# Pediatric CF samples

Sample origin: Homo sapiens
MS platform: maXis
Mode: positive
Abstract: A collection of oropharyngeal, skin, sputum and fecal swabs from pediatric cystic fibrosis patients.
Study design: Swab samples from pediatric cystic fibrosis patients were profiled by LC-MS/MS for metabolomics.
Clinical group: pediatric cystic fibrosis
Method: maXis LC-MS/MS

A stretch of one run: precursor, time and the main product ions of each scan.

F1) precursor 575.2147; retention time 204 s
moz: [131.0505,149.0600,167.0751,181.0488,182.0724,193.0429,202.0700,203.0643,209.1542,237.0689,261.1082,265.1461,280.0852,292.1157,304.9263,320.0924,335.1115,337.1048,338.0699,365.1375,366.1443,367.1328,387.0239,395.0706,398.9844,423.0709,469.2297,575.2148]
intensity: [9,11,13,25,9,9,11,9,8,8,22,11,8,8,10,9,12,93,8,100,21,10,9,14,9,11,8,46]

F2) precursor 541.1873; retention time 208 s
moz: [150.0629,151.0741,163.0797,175.0706,181.0529,195.0496,207.0942,210.0540,215.0743,217.0951,234.0859,235.0891,239.0360,249.1039,267.0927,281.1407,289.1296,294.1393,297.1661,328.1037,329.0803,337.1064,365.1425,384.1430,397.1445,523.1867,539.2627,541.1833]
intensity: [9,11,9,11,9,9,9,9,10,8,9,17,9,12,8,18,9,21,9,10,19,38,14,10,11,8,42,100]

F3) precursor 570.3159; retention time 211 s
moz: [105.0348,130.1079,145.0615,148.0745,167.0713,173.0585,181.0422,189.0895,207.0595,219.1021,249.1110,250.1167,257.1225,267.1274,267.1568,275.0633,305.0964,337.1000,350.1414,365.1327,407.0515,416.0644,420.0618,440.1559,508.2073,557.7509,567.1864,570.3150]
intensity: [4,2,2,2,3,3,4,4,2,9,39,5,2,3,3,2,2,2,2,3,2,2,3,2,2,2,2,100]

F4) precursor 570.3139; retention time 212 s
moz: [157.0842,177.0509,181.0507,185.1159,187.0765,204.0799,219.1012,220.1008,233.1205,245.0912,249.1111,250.1128,251.0673,253.1376,265.1539,266.0794,267.0355,283.1313,317.1437,337.1018,339.0722,365.1286,386.9864,397.1249,479.8503,523.2626,535.5554,570.3168]
intensity: [3,4,15,4,5,4,7,3,3,5,100,9,4,5,3,4,3,5,4,8,4,5,3,3,3,3,3,41]

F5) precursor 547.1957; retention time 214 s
moz: [233.0785,268.0836,305.1336,307.1518,329.0818,337.1030,338.1065,365.1308,545.1885]
intensity: [15,5,5,5,3,100,26,6,5]

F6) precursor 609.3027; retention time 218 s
moz: [267.1548,268.1602,293.1319,365.1336,366.1383]
intensity: [100,13,3,19,4]

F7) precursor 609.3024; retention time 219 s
moz: [160.0425,267.1558,268.1598,293.1324,337.1027,338.0987,365.1326]
intensity: [3,100,11,5,5,3,22]

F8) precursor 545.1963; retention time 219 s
moz: [97.0286,127.0344,127.1125,137.0634,149.0549,165.0242,185.0504,233.0792,249.1016,261.0874,264.0535,266.0675,267.1549,294.0418,294.1420,333.0562,337.1041,338.1083,340.0907,344.1037,392.9799,394.1825,395.0982,397.8933,447.1798,455.2045,494.1413,545.1941]
intensity: [6,4,5,5,8,6,7,24,9,6,4,7,15,5,5,5,100,27,5,6,5,7,6,4,7,4,5,33]

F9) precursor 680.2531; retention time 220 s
moz: [337.1021,338.1075,365.1343,366.1383,367.1421]
intensity: [51,10,100,18,4]

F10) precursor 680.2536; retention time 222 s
moz: [337.1036,338.1062,365.1343,366.1384]
intensity: [46,9,100,17]

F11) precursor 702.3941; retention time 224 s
moz: [139.0754,155.0735,163.0745,175.1093,221.0802,259.0530,281.0528,309.1488,310.1667,317.0966,331.0852,337.1025,343.1102,357.1754,365.1369,371.0931,375.1531,375.9608,402.7073,403.1311,407.0764,487.3326,490.3290,506.1514,558.4399,562.6370,700.3167,702.3941]
intensity: [13,15,60,10,10,11,13,10,10,12,10,27,13,12,50,11,14,13,26,10,11,12,11,11,17,11,11,100]

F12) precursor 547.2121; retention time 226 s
moz: [152.0358,181.0118,182.1023,217.0937,233.0793,235.1265,299.0873,305.1458,307.1179,307.1533,319.1185,337.1033,337.1619,338.1063,339.1096,359.0600,393.0253,547.2156]
intensity: [3,3,3,3,16,6,4,3,5,17,3,100,3,21,6,4,3,37]
